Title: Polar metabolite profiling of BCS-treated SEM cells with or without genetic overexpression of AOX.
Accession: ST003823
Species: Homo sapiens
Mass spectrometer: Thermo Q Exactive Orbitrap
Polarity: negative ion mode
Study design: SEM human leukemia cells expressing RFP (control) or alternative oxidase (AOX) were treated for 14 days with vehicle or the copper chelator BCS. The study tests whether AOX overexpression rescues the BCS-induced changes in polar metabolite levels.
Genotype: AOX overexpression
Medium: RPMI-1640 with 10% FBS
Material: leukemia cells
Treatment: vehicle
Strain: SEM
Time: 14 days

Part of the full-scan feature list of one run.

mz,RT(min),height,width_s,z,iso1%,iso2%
252.915,11.99,7.0e4,6,-,-,-
317.936,11.99,5.5e4,12,-,-,-
194.928,11.99,3.3e5,9,-,-,-
186.005,11.99,2.8e5,14,-,-,-
108.004,11.99,2.4e5,38,-,-,-
272.992,11.99,2.0e5,6,-,-,-
118.942,11.99,1.6e5,12,-,-,-
492.932,11.99,9.1e4,5,-,-,-
98.956,11.99,7.0e4,8,-,-,-
463.004,12.01,1.5e5,6,1,29,-
506.928,12.01,1.5e5,15,-,-,-
602.903,12.01,1.4e5,5,1,21,21
293.051,12.01,7.3e4,14,1,25,-
106.996,12.02,7.6e5,11,-,-,-
365.036,12.02,5.0e5,12,1,12,-
286.919,12.02,1.9e5,196,-,-,-
142.014,12.02,1.5e5,12,-,-,-
381.048,12.02,1.4e5,10,1,14,-
252.462,12.02,1.2e5,9,-,-,-
111.020,12.02,1.1e5,21,-,-,-
98.967,12.02,9.9e4,20,-,-,-
197.999,12.02,9.4e4,6,-,-,-
252.960,12.02,8.6e4,3,-,-,-
217.018,12.02,8.0e4,11,-,-,-
153.990,12.02,8.0e4,9,-,-,-
392.903,12.02,7.5e4,17,1,29,-
397.968,12.02,5.6e4,16,-,-,-
225.150,12.02,5.6e4,11,-,-,-
624.889,12.02,5.3e4,12,-,-,-
602.907,12.04,1.2e5,7,-,-,-
493.945,12.04,7.9e4,7,-,-,-
216.015,12.05,8.9e5,11,-,-,-
124.016,12.05,6.2e5,11,-,-,-
125.024,12.05,3.1e5,14,-,-,-
484.965,12.05,1.3e5,12,-,-,-
78.959,12.05,7.8e4,11,-,-,-
504.930,12.07,1.1e6,14,1,25,-
520.908,12.07,6.8e4,15,-,-,-
251.962,12.07,4.6e5,15,-,-,-
87.009,12.07,3.6e5,9,-,-,-
483.964,12.07,3.6e5,14,-,-,-
123.009,12.07,3.1e5,14,-,-,-
402.995,12.07,2.4e5,19,-,-,-
155.018,12.07,1.7e5,12,-,-,-
526.912,12.07,8.5e4,14,1,27,-
109.041,12.07,7.5e4,20,-,-,-
375.038,12.07,7.4e4,15,-,-,-
116.080,12.07,7.3e4,134,-,-,-
442.017,12.09,2.1e5,12,1,17,-
363.038,12.10,1.1e5,14,-,-,-
112.012,12.10,9.7e4,14,-,-,-
371.975,12.10,9.2e4,10,-,-,-
191.010,12.10,8.9e4,8,-,-,-
153.990,12.10,8.5e4,6,-,-,-
372.971,12.12,4.1e5,10,1,15,6
351.057,12.12,1.6e5,11,1,15,-
450.948,12.12,6.4e4,8,-,-,-
290.967,12.12,1.7e5,11,-,-,-
415.955,12.12,1.3e5,15,-,-,-
293.997,12.12,1.1e5,11,-,-,-
125.061,12.12,5.6e4,23,-,-,-
174.013,12.12,5.4e4,9,-,-,-
212.989,12.15,2.1e5,11,-,-,-
198.060,12.15,1.7e5,8,-,-,-
191.011,12.15,1.1e5,11,-,-,-
191.029,12.15,1.1e5,8,-,-,-
213.149,12.15,7.0e4,116,-,-,-
294.993,12.17,3.6e5,13,-,-,-
207.015,12.17,1.8e5,15,-,-,-
277.057,12.17,6.8e4,15,-,-,-
108.003,12.20,9.4e5,8,-,-,-
338.989,12.20,3.7e5,17,-,-,-
199.134,12.20,1.1e5,154,-,-,-
117.056,12.20,9.8e4,60,-,-,-
228.205,12.20,6.3e4,9,-,-,-
298.047,12.22,1.1e5,52,-,-,-
703.927,12.22,8.8e4,8,-,-,-
93.019,12.22,6.6e4,11,-,-,-
234.158,12.22,6.5e4,33,-,-,-
139.076,12.22,5.4e4,8,-,-,-
153.989,12.25,3.5e5,12,-,-,-
197.906,12.25,1.9e5,6,-,-,-
604.071,12.25,1.5e5,11,1,46,-
187.098,12.25,1.4e5,176,-,-,-
215.977,12.25,1.1e5,8,-,-,-
317.946,12.25,7.9e4,9,-,-,-
360.971,12.25,6.9e4,8,-,-,-
239.129,12.25,6.3e4,5,-,-,-
87.009,12.28,4.1e5,280,-,-,-
93.001,12.28,1.3e5,83,-,-,-
253.944,12.28,9.1e4,12,-,-,-
251.971,12.28,6.8e4,3,-,-,-
411.996,12.28,6.3e4,14,-,-,-
459.905,12.28,5.6e4,29,-,-,-
153.990,12.30,5.4e5,14,-,-,-
251.470,12.30,3.1e5,5,-,-,-
200.994,12.30,2.5e5,14,-,-,-
156.001,12.30,2.4e5,15,-,-,-
503.946,12.30,2.2e5,15,-,-,-
154.006,12.30,1.9e5,6,-,-,-
